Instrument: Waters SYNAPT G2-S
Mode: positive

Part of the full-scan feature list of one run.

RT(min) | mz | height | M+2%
8.91 | 666.478 | 6.6e3 | -
8.91 | 152.989 | 3.2e3 | -
8.91 | 496.876 | 3.1e3 | -
8.91 | 276.199 | 2.9e3 | -
8.96 | 707.498 | 2.2e4 | 21
8.96 | 744.492 | 7.4e3 | -
8.96 | 317.115 | 2.9e3 | -
8.96 | 472.320 | 2.9e3 | -
8.96 | 580.428 | 2.8e3 | -
8.96 | 601.875 | 2.7e3 | -
8.96 | 431.392 | 2.6e3 | -
8.96 | 277.105 | 2.6e3 | -
8.96 | 267.158 | 2.6e3 | -
8.96 | 341.265 | 2.6e3 | -
8.96 | 327.229 | 2.6e3 | -
8.96 | 556.441 | 2.5e3 | -
8.96 | 226.180 | 2.5e3 | -
8.96 | 684.560 | 2.5e3 | -
8.96 | 1184.844 | 2.4e3 | -
9.01 | 443.304 | 3.3e3 | -
9.01 | 475.325 | 3.2e3 | -
9.01 | 426.218 | 3.1e3 | -
9.01 | 164.129 | 2.7e3 | -
9.01 | 691.960 | 2.7e3 | -
9.06 | 660.438 | 2.9e3 | -
9.06 | 393.209 | 2.7e3 | -
9.06 | 472.286 | 2.7e3 | -
9.06 | 437.314 | 2.6e3 | -
9.06 | 210.160 | 2.5e3 | -
9.06 | 513.324 | 2.4e3 | -
9.06 | 331.215 | 2.3e3 | -
9.11 | 792.555 | 9.9e3 | -
9.11 | 148.977 | 3.2e3 | -
9.11 | 501.338 | 3.2e3 | -
9.11 | 349.183 | 3.2e3 | -
9.11 | 118.123 | 3.1e3 | -
9.11 | 273.167 | 3.0e3 | -
9.11 | 550.627 | 2.9e3 | -
9.11 | 585.430 | 2.7e3 | -
9.11 | 569.380 | 2.6e3 | -
9.11 | 477.305 | 2.6e3 | -
9.11 | 669.947 | 2.6e3 | -
9.11 | 310.235 | 2.6e3 | -
9.11 | 519.439 | 2.3e3 | -
9.16 | 271.206 | 2.0e4 | -
9.16 | 103.956 | 6.2e3 | -
9.16 | 144.982 | 5.0e3 | -
9.16 | 703.413 | 2.9e3 | -
9.16 | 425.325 | 2.8e3 | -
9.16 | 654.602 | 2.6e3 | -
9.16 | 623.887 | 2.5e3 | -
9.24 | 733.518 | 1.5e4 | -
9.24 | 441.322 | 3.2e3 | -
9.24 | 175.148 | 2.6e3 | -
9.24 | 285.242 | 2.6e3 | -
9.29 | 711.435 | 1.4e4 | -
9.29 | 85.102 | 2.8e3 | -
9.34 | 840.432 | 2.2e4 | -
9.34 | 367.263 | 2.2e4 | -
9.34 | 354.278 | 9.2e3 | -
9.34 | 743.461 | 8.7e3 | -
9.34 | 385.274 | 8.2e3 | -
9.34 | 858.527 | 7.6e3 | -
9.34 | 780.633 | 5.9e3 | -
9.34 | 355.283 | 4.8e3 | -
9.34 | 427.389 | 2.8e3 | -
9.39 | 652.537 | 2.0e4 | -
9.39 | 125.000 | 1.3e4 | -
9.39 | 888.512 | 1.1e4 | -
9.39 | 86.097 | 1.0e4 | -
9.39 | 496.338 | 7.1e3 | -
9.39 | 784.485 | 6.9e3 | -
9.39 | 783.646 | 6.8e3 | -
9.39 | 599.502 | 4.1e3 | -
9.49 | 722.505 | 5.5e3 | -
9.54 | 787.468 | 1.2e4 | -
9.54 | 771.499 | 1.0e4 | -
9.54 | 834.501 | 8.4e3 | -
9.54 | 898.554 | 5.3e3 | -
9.54 | 305.157 | 3.3e3 | -
9.54 | 199.005 | 3.2e3 | -
9.54 | 456.316 | 3.1e3 | -
9.54 | 433.331 | 2.8e3 | -
9.54 | 555.354 | 2.7e3 | -
9.59 | 828.493 | 2.2e4 | -
9.59 | 820.584 | 1.6e4 | -
9.59 | 339.289 | 1.2e4 | -
9.59 | 409.280 | 3.6e3 | -
9.59 | 226.217 | 2.9e3 | -
9.59 | 420.317 | 2.8e3 | -
9.59 | 604.354 | 2.5e3 | -
9.64 | 269.227 | 2.0e4 | -
9.64 | 925.517 | 1.6e4 | -
9.64 | 887.562 | 1.4e4 | -
9.64 | 645.545 | 1.3e4 | -
9.64 | 931.526 | 1.3e4 | -
9.64 | 343.296 | 3.0e3 | -
9.64 | 580.427 | 2.8e3 | -
9.64 | 703.413 | 2.6e3 | -
9.64 | 660.439 | 2.6e3 | -
9.64 | 1008.738 | 2.4e3 | -
9.72 | 653.547 | 1.7e4 | -
9.72 | 790.574 | 1.5e4 | -
9.72 | 214.253 | 2.6e3 | -
9.77 | 610.576 | 8.9e3 | -
9.82 | 781.636 | 3.5e3 | -
9.87 | 496.340 | 1.7e4 | -
9.87 | 98.984 | 1.7e4 | -
9.87 | 760.780 | 1.6e4 | -
9.87 | 777.543 | 1.3e4 | -
9.87 | 759.334 | 1.3e4 | -
9.87 | 838.510 | 1.2e4 | -
9.87 | 759.297 | 1.1e4 | -
9.87 | 575.502 | 1.1e4 | -
9.87 | 880.485 | 1.1e4 | -
9.87 | 478.328 | 9.6e3 | -
9.87 | 398.762 | 9.0e3 | -
9.87 | 760.647 | 8.9e3 | -
9.87 | 842.521 | 8.8e3 | -
9.87 | 760.622 | 8.5e3 | -
9.87 | 854.483 | 7.9e3 | -
9.87 | 759.726 | 7.8e3 | -
9.87 | 502.328 | 7.1e3 | -
9.87 | 759.260 | 6.5e3 | -
9.87 | 861.668 | 5.8e3 | -
9.87 | 503.328 | 4.9e3 | -
9.97 | 771.511 | 3.0e3 | -
10.02 | 640.586 | 1.7e4 | -
10.02 | 705.589 | 1.3e4 | -
10.02 | 549.487 | 6.2e3 | -
10.02 | 503.309 | 3.1e3 | -
10.07 | 763.469 | 1.7e4 | -
10.07 | 636.591 | 1.3e4 | -
10.07 | 747.495 | 1.0e4 | -
10.07 | 874.554 | 9.4e3 | -
10.07 | 433.331 | 2.7e3 | -
10.12 | 778.475 | 2.0e4 | -
10.12 | 812.543 | 1.8e4 | -
10.12 | 784.488 | 1.3e4 | -
10.12 | 269.227 | 9.8e3 | -
10.12 | 834.526 | 4.6e3 | -
10.12 | 558.415 | 2.3e3 | -
10.20 | 420.317 | 2.6e3 | -
10.20 | 585.448 | 2.5e3 | -
10.25 | 792.587 | 7.9e3 | -
10.25 | 175.148 | 2.9e3 | -
10.25 | 118.123 | 2.9e3 | -
10.25 | 349.183 | 2.8e3 | -
10.30 | 341.265 | 2.8e3 | -
10.30 | 168.150 | 2.8e3 | -
10.30 | 302.248 | 2.7e3 | -
10.35 | 666.602 | 1.7e4 | -
10.35 | 804.491 | 1.1e4 | -
10.35 | 810.501 | 5.6e3 | -
10.35 | 171.993 | 3.5e3 | -
10.35 | 465.338 | 3.1e3 | -
10.35 | 497.380 | 2.6e3 | -
10.35 | 669.946 | 2.5e3 | -
10.35 | 425.325 | 2.5e3 | -
10.35 | 920.686 | 2.5e3 | -
10.40 | 720.551 | 1.2e4 | -
10.40 | 662.606 | 7.3e3 | -
10.40 | 796.583 | 6.9e3 | -
10.40 | 818.599 | 5.4e3 | -
10.40 | 230.165 | 3.5e3 | -
10.40 | 533.385 | 3.2e3 | -
10.40 | 194.119 | 3.2e3 | -
10.40 | 872.546 | 3.2e3 | -
10.40 | 171.118 | 2.9e3 | -
10.45 | 793.555 | 4.5e3 | -
10.45 | 849.548 | 4.0e3 | -
10.45 | 501.338 | 3.8e3 | -
10.45 | 472.321 | 3.2e3 | -
10.45 | 1140.817 | 2.7e3 | -
10.45 | 1008.738 | 2.7e3 | -
10.45 | 705.938 | 2.6e3 | -
10.45 | 599.380 | 2.5e3 | -
10.45 | 717.466 | 2.5e3 | -
10.45 | 727.024 | 2.4e3 | -
10.50 | 705.011 | 3.3e3 | -
10.56 | 503.319 | 3.3e3 | -
10.56 | 285.242 | 2.9e3 | -
10.56 | 634.448 | 2.3e3 | -
10.61 | 747.492 | 2.1e4 | -
10.61 | 874.553 | 1.8e4 | -
10.61 | 785.484 | 4.8e3 | -
10.61 | 864.523 | 4.4e3 | -
10.61 | 652.537 | 3.7e3 | -
10.61 | 892.538 | 3.5e3 | -
10.61 | 781.636 | 2.7e3 | -
10.68 | 786.517 | 5.6e3 | -
10.68 | 263.237 | 3.5e3 | -
10.79 | 556.441 | 2.9e3 | -
10.84 | 778.537 | 1.2e4 | 27
10.84 | 911.561 | 9.2e3 | -
10.84 | 669.542 | 7.2e3 | -
10.84 | 774.543 | 4.9e3 | -
10.84 | 677.455 | 4.3e3 | -
10.84 | 661.481 | 3.9e3 | -
10.84 | 662.605 | 3.8e3 | -
10.84 | 541.404 | 2.8e3 | -
10.89 | 764.519 | 1.3e4 | -
10.89 | 834.540 | 6.2e3 | -
10.89 | 780.495 | 5.2e3 | -
10.89 | 789.481 | 3.1e3 | -
10.89 | 684.560 | 2.4e3 | -
10.94 | 810.544 | 8.0e3 | -
10.94 | 794.561 | 4.4e3 | -
10.94 | 409.279 | 4.3e3 | -
10.94 | 654.602 | 3.1e3 | -
10.94 | 585.433 | 3.1e3 | -
10.94 | 293.174 | 2.8e3 | -
10.94 | 590.422 | 2.8e3 | -
10.99 | 692.617 | 1.0e4 | -
10.99 | 920.686 | 2.7e3 | -
10.99 | 226.180 | 2.6e3 | -
10.99 | 832.632 | 2.5e3 | -
10.99 | 151.097 | 2.4e3 | -
11.04 | 415.273 | 4.0e3 | -
11.04 | 677.474 | 3.8e3 | -
11.04 | 661.911 | 3.3e3 | -
11.04 | 580.428 | 3.2e3 | -
11.04 | 224.128 | 3.0e3 | -
11.04 | 599.379 | 2.9e3 | -
11.04 | 784.490 | 2.8e3 | -
11.04 | 225.179 | 2.8e3 | -
11.04 | 565.854 | 2.4e3 | -
11.09 | 262.113 | 3.9e3 | -
11.09 | 317.115 | 3.2e3 | -
11.09 | 310.235 | 2.9e3 | -
11.09 | 661.495 | 2.9e3 | -
11.09 | 114.111 | 2.9e3 | -
11.09 | 616.957 | 2.7e3 | -
11.09 | 654.409 | 2.6e3 | -
11.09 | 133.101 | 2.3e3 | -
11.17 | 768.588 | 1.1e4 | -
11.17 | 529.370 | 3.9e3 | -
11.17 | 540.447 | 2.6e3 | -
11.17 | 628.953 | 2.4e3 | -
11.17 | 621.389 | 2.3e3 | -
11.22 | 341.304 | 9.4e3 | -
11.22 | 788.518 | 6.2e3 | -
11.22 | 214.253 | 3.8e3 | -
11.22 | 555.353 | 3.4e3 | -
11.22 | 673.487 | 3.1e3 | -
11.22 | 692.468 | 2.6e3 | -
11.22 | 600.468 | 2.5e3 | -
11.22 | 472.286 | 2.5e3 | -
11.22 | 491.373 | 2.5e3 | -
11.27 | 535.901 | 3.3e3 | -
11.27 | 678.474 | 3.1e3 | -
11.27 | 876.659 | 2.6e3 | -
11.27 | 727.950 | 2.6e3 | -
11.27 | 817.643 | 2.4e3 | -
11.27 | 505.890 | 2.2e3 | -
11.32 | 794.604 | 1.3e4 | -
11.32 | 489.314 | 3.8e3 | -
11.32 | 832.567 | 3.7e3 | -
11.32 | 645.399 | 3.7e3 | -
11.32 | 273.167 | 3.1e3 | -
11.32 | 443.303 | 3.0e3 | -
11.32 | 778.044 | 2.6e3 | -
11.32 | 684.560 | 2.6e3 | -
11.37 | 687.495 | 1.2e4 | -
11.37 | 337.273 | 6.1e3 | -
11.37 | 665.510 | 4.7e3 | -
11.37 | 165.138 | 3.5e3 | -
11.37 | 669.946 | 2.7e3 | -
11.37 | 409.181 | 2.7e3 | -
11.37 | 563.463 | 2.4e3 | -
11.37 | 437.313 | 2.4e3 | -
11.37 | 210.160 | 2.3e3 | -
11.42 | 794.566 | 9.5e3 | -
11.42 | 421.232 | 4.9e3 | -
11.42 | 344.228 | 2.8e3 | -
11.42 | 719.945 | 2.8e3 | -
11.42 | 129.103 | 2.7e3 | -
11.42 | 393.209 | 2.7e3 | -
11.42 | 1096.791 | 2.7e3 | -
11.42 | 241.203 | 2.5e3 | -
11.42 | 617.885 | 2.4e3 | -
11.42 | 513.323 | 2.3e3 | -
11.47 | 601.518 | 2.2e4 | -
11.47 | 810.540 | 1.7e4 | -
11.47 | 764.520 | 4.3e3 | -
11.47 | 591.436 | 3.7e3 | -
11.47 | 426.218 | 3.6e3 | -
11.47 | 496.876 | 3.1e3 | -
11.47 | 639.899 | 3.1e3 | -
11.47 | 470.332 | 3.0e3 | -
11.47 | 563.411 | 2.9e3 | -
11.47 | 1052.765 | 2.8e3 | -
11.47 | 467.301 | 2.7e3 | -
11.47 | 327.229 | 2.6e3 | -
11.47 | 546.398 | 2.5e3 | -
11.52 | 798.599 | 4.5e3 | -
11.52 | 543.339 | 3.3e3 | -
11.52 | 431.392 | 2.6e3 | -
11.52 | 519.390 | 2.6e3 | -
11.52 | 277.105 | 2.5e3 | -
11.57 | 724.526 | 2.0e4 | -
11.57 | 364.260 | 5.1e3 | -
11.57 | 832.581 | 4.6e3 | -
11.57 | 578.421 | 2.5e3 | -
11.65 | 797.508 | 1.2e4 | -
11.65 | 836.085 | 3.7e3 | -
11.65 | 285.242 | 2.8e3 | -
11.65 | 1184.843 | 2.4e3 | -
11.70 | 860.614 | 2.0e4 | -
11.70 | 813.483 | 1.6e4 | -
11.70 | 822.540 | 1.4e4 | -
11.70 | 750.541 | 1.1e4 | -
11.70 | 806.566 | 1.1e4 | -
11.70 | 433.331 | 2.8e3 | -
11.70 | 814.571 | 2.6e3 | -
11.70 | 171.119 | 2.5e3 | -
11.70 | 579.862 | 2.5e3 | -
11.70 | 321.131 | 2.3e3 | -
11.75 | 627.534 | 1.5e4 | -
11.75 | 754.535 | 6.9e3 | -
11.75 | 744.584 | 6.6e3 | -
11.75 | 790.537 | 3.8e3 | -
11.75 | 781.637 | 2.9e3 | -
11.75 | 749.463 | 2.4e3 | -
11.80 | 475.325 | 3.6e3 | -
11.80 | 601.875 | 3.4e3 | -
11.80 | 584.928 | 2.9e3 | -
11.80 | 154.123 | 2.6e3 | -
11.80 | 312.168 | 2.3e3 | -
11.85 | 195.124 | 3.1e3 | -
11.85 | 118.123 | 3.0e3 | -
11.85 | 683.924 | 2.9e3 | -
11.85 | 164.129 | 2.7e3 | -
11.85 | 137.107 | 2.6e3 | -
11.85 | 705.938 | 2.5e3 | -
11.85 | 669.947 | 2.5e3 | -
11.85 | 648.438 | 2.3e3 | -
11.85 | 610.386 | 2.2e3 | -
11.90 | 629.549 | 1.4e4 | -
11.90 | 685.514 | 7.1e3 | -
11.90 | 727.024 | 3.1e3 | -
11.90 | 503.310 | 2.9e3 | -
11.90 | 505.890 | 2.8e3 | -
11.90 | 497.377 | 2.5e3 | -
11.95 | 150.113 | 3.6e3 | -
11.95 | 349.183 | 3.3e3 | -
11.95 | 242.284 | 2.8e3 | -
11.95 | 778.045 | 2.6e3 | -
12.00 | 660.438 | 3.3e3 | -
12.00 | 393.209 | 2.5e3 | -
12.05 | 439.203 | 1.1e4 | -
12.05 | 680.480 | 1.1e4 | -
12.05 | 722.505 | 6.3e3 | -
12.05 | 857.482 | 6.2e3 | -
12.05 | 713.450 | 5.9e3 | -
12.05 | 327.079 | 4.1e3 | -
12.05 | 721.503 | 4.1e3 | -
12.05 | 606.942 | 3.4e3 | -
12.05 | 750.520 | 3.3e3 | -
12.05 | 766.540 | 3.2e3 | -
12.05 | 599.380 | 3.0e3 | -
12.05 | 343.296 | 2.4e3 | -
12.13 | 731.605 | 2.0e4 | -
12.13 | 477.305 | 2.8e3 | -
12.13 | 565.854 | 2.6e3 | -
12.13 | 133.068 | 2.4e3 | -
12.18 | 691.492 | 3.3e3 | -
12.18 | 558.415 | 2.8e3 | -
12.18 | 319.226 | 2.5e3 | -
12.18 | 590.425 | 2.4e3 | -
12.23 | 603.437 | 6.8e3 | -
12.23 | 700.528 | 4.3e3 | -
12.23 | 540.446 | 2.4e3 | -
12.28 | 576.476 | 7.1e3 | -
12.33 | 798.597 | 1.5e4 | -
12.33 | 520.508 | 1.4e4 | -
12.33 | 560.504 | 1.0e4 | -
12.33 | 561.499 | 3.5e3 | -
12.38 | 866.528 | 1.7e4 | -
12.38 | 761.641 | 1.5e4 | -
12.38 | 496.339 | 8.7e3 | -
12.38 | 882.502 | 8.0e3 | -
12.38 | 399.769 | 6.6e3 | -
12.38 | 761.025 | 6.5e3 | -
12.38 | 844.536 | 5.9e3 | -
12.38 | 761.084 | 5.4e3 | -
12.38 | 761.743 | 5.2e3 | -
12.43 | 599.502 | 2.1e4 | -
12.43 | 125.000 | 1.5e4 | -
12.43 | 86.097 | 1.2e4 | -
12.43 | 761.927 | 1.0e4 | -
12.43 | 840.525 | 1.0e4 | 45
12.43 | 761.876 | 7.8e3 | -
12.43 | 577.517 | 7.7e3 | -
12.43 | 762.118 | 7.5e3 | -
12.43 | 761.839 | 6.8e3 | -
12.43 | 478.328 | 6.4e3 | -
12.43 | 856.500 | 6.2e3 | -
12.43 | 762.355 | 5.6e3 | -
12.43 | 762.281 | 5.4e3 | -
